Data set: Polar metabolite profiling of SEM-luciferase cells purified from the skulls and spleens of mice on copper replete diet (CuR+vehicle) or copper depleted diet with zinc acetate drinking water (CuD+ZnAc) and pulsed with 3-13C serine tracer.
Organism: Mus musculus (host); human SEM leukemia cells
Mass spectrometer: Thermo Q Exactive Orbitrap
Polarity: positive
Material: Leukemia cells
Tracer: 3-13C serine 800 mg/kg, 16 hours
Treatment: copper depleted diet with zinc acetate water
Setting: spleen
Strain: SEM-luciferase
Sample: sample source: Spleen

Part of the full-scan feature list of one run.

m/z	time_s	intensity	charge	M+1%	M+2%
629.093	520	1.9e7	1	52	37
513.048	520	4.3e6	1	31	13
713.039	520	1.6e6	1	47	27
651.075	520	1.5e6	1	52	35
943.162	520	9.9e5	1	89	75
331.031	522	7.3e6	1	12	-
645.070	522	3.9e6	1	30	23
462.094	522	2.3e6	1	34	-
88.112	522	8.2e5	-	-	-
529.025	522	5.8e5	-	-	-
79.043	522	5.8e5	-	-	-
337.035	523	8.2e6	1	18	16
372.052	523	1.1e6	-	-	-
353.007	523	9.0e5	-	-	-
351.134	523	5.6e5	-	-	-
315.075	524	1.8e6	-	-	-
106.049	524	1.1e6	-	-	-
315.067	527	5.6e7	1	10	2
110.057	527	2.1e6	-	-	-
410.051	528	2.1e6	1	13	-
216.060	528	1.4e6	-	-	-
331.040	528	9.8e5	-	-	-
221.000	531	1.3e6	-	-	-
167.154	532	1.7e6	-	-	-
144.065	532	1.5e6	-	-	-
88.039	532	1.1e6	-	-	-
92.046	532	7.5e5	-	-	-
162.075	533	6.0e6	1	7	-
139.055	533	5.3e6	-	-	-
134.044	533	5.2e6	1	6	-
177.086	533	3.0e6	-	-	-
180.086	533	1.2e6	-	-	-
291.059	533	6.4e5	-	-	-
383.020	534	2.0e6	1	15	-
184.073	535	1.2e7	-	-	-
176.102	535	3.8e6	1	8	-
159.076	535	3.6e6	1	7	-
131.162	535	5.7e5	-	-	-
419.059	536	3.1e6	1	21	-
345.993	536	2.0e6	-	-	-
347.001	536	1.4e6	-	-	-
382.023	536	5.5e5	-	-	-
508.040	540	1.9e7	1	17	8
505.039	540	1.4e7	1	23	7
130.159	540	6.3e6	-	-	-
459.048	540	3.3e6	1	21	5
317.042	540	1.9e6	1	11	-
437.067	540	1.2e6	-	-	-
454.093	540	1.1e6	-	-	-
527.018	540	8.7e5	-	-	-
475.019	540	6.5e5	1	21	-
230.061	541	2.0e6	-	-	-
530.022	541	1.1e6	1	17	-
358.990	546	1.8e6	1	10	-
354.995	547	4.3e6	1	11	61
301.041	548	1.1e6	1	13	-
357.994	548	5.7e5	-	-	-
216.045	549	1.2e6	-	-	-
444.354	550	1.8e6	-	-	-
321.040	550	8.4e5	1	14	-
198.036	551	2.2e6	1	6	-
457.278	551	1.1e6	-	-	-
335.044	553	1.2e6	-	-	-
349.999	554	5.0e6	1	7	-
176.055	555	8.2e6	1	6	-
363.037	558	2.7e6	1	15	-
349.001	558	2.2e6	-	-	-
158.044	558	7.1e5	-	-	-
446.069	558	6.3e5	-	-	-
647.425	560	7.5e6	1	44	11
175.071	560	3.6e6	-	-	-
365.087	560	1.2e6	1	17	-
721.474	560	1.2e6	1	52	-
319.050	560	7.5e5	-	-	-
350.996	560	7.1e5	-	-	-
185.076	560	7.0e5	-	-	-
289.045	560	6.0e5	-	-	-
166.070	561	8.5e6	1	6	-
102.127	564	8.0e6	-	-	-
102.055	564	2.1e6	-	-	-
428.011	564	1.6e6	1	17	-
120.065	564	1.2e6	-	-	-
608.054	564	8.6e5	1	22	-
104.070	564	7.6e5	-	-	-
210.059	568	9.1e6	1	6	-
192.050	568	7.0e6	1	8	-
365.050	568	4.5e6	-	-	-
233.022	568	3.4e6	1	6	-
360.097	568	2.3e6	1	12	-
174.039	568	2.0e6	-	-	-
112.039	568	1.0e6	-	-	-
255.003	568	8.3e5	-	-	-
174.997	568	6.9e5	-	-	-
325.063	568	5.7e5	-	-	-
407.021	569	1.9e6	1	14	-
428.059	569	9.6e5	-	-	-
296.086	569	8.5e5	-	-	-
131.033	569	6.8e5	-	-	-
402.066	570	2.5e6	1	11	-
278.078	570	1.7e6	1	11	-
321.079	570	1.1e6	-	-	-
384.058	570	9.6e5	-	-	-
251.081	570	9.4e5	-	-	-
322.063	570	9.0e5	1	16	-
340.071	570	6.5e5	-	-	-
347.042	571	8.5e5	-	-	-
104.107	572	2.5e6	-	-	-
307.054	572	5.5e5	-	-	-
249.039	576	1.3e6	-	-	-
165.087	578	3.4e6	-	-	-
349.038	579	1.3e6	1	18	-
137.045	579	8.0e5	-	-	-
74.096	580	5.9e6	-	-	-
142.026	580	2.5e6	1	4	-
231.007	580	2.0e6	1	8	-
358.081	580	7.0e5	-	-	-
412.368	580	5.7e5	-	-	-
342.087	594	1.4e6	-	-	-
263.080	600	1.8e6	-	-	-
142.947	600	8.3e5	-	-	-
231.007	627	1.5e6	1	7	-
252.987	628	1.3e6	1	8	-
181.008	628	7.9e5	-	-	-
382.059	636	6.6e5	-	-	-
570.965	640	1.1e6	1	35	-
507.970	641	2.2e6	1	18	5
529.938	641	1.4e6	1	30	14
391.025	641	9.6e5	1	17	-
88.112	643	3.8e6	-	-	-
348.054	649	6.0e5	1	19	-
74.096	651	6.9e6	-	-	-
360.097	651	6.4e5	1	16	-
365.050	652	7.3e5	1	13	-
74.096	665	7.1e6	-	-	-
74.096	670	6.6e6	-	-	-
74.096	682	8.1e6	-	-	-
164.066	682	2.1e6	1	4	13
123.040	682	1.7e6	1	5	13
195.024	682	1.1e6	1	10	15
428.059	693	2.2e6	1	15	4
410.051	695	1.0e6	1	13	-
384.058	703	6.7e5	1	14	-
74.096	710	6.7e6	-	-	-
383.003	716	2.1e6	1	13	3
361.023	716	1.8e6	1	15	-
378.048	716	9.4e5	1	17	-
176.139	723	7.0e5	1	12	-
243.959	724	8.4e5	1	7	-
180.086	725	6.6e5	-	-	-
402.066	734	1.1e6	-	-	-
407.021	734	6.6e5	1	16	-
74.096	755	5.5e6	-	-	-
74.096	760	6.7e6	-	-	-
367.075	769	1.2e6	-	-	-
366.048	777	1.4e6	1	14	-
74.096	825	6.3e6	-	-	-
147.112	828	8.2e5	1	7	-
155.126	830	3.6e6	-	-	-
137.103	832	1.8e6	-	-	-
74.096	853	6.2e6	-	-	-
175.118	860	2.0e6	1	8	-
184.123	860	1.0e6	-	-	-
185.126	861	2.6e7	-	-	-
74.096	861	5.8e6	-	-	-
74.096	878	6.1e6	-	-	-
74.096	890	6.4e6	-	-	-
74.096	901	6.7e6	-	-	-
74.096	915	6.5e6	-	-	-
74.096	920	7.0e6	-	-	-
74.096	939	6.0e6	-	-	-
74.096	946	7.3e6	-	-	-
74.096	964	6.7e6	-	-	-
146.165	964	3.6e6	-	-	-
74.096	978	5.9e6	-	-	-
128.953	1042	2.7e6	-	-	-
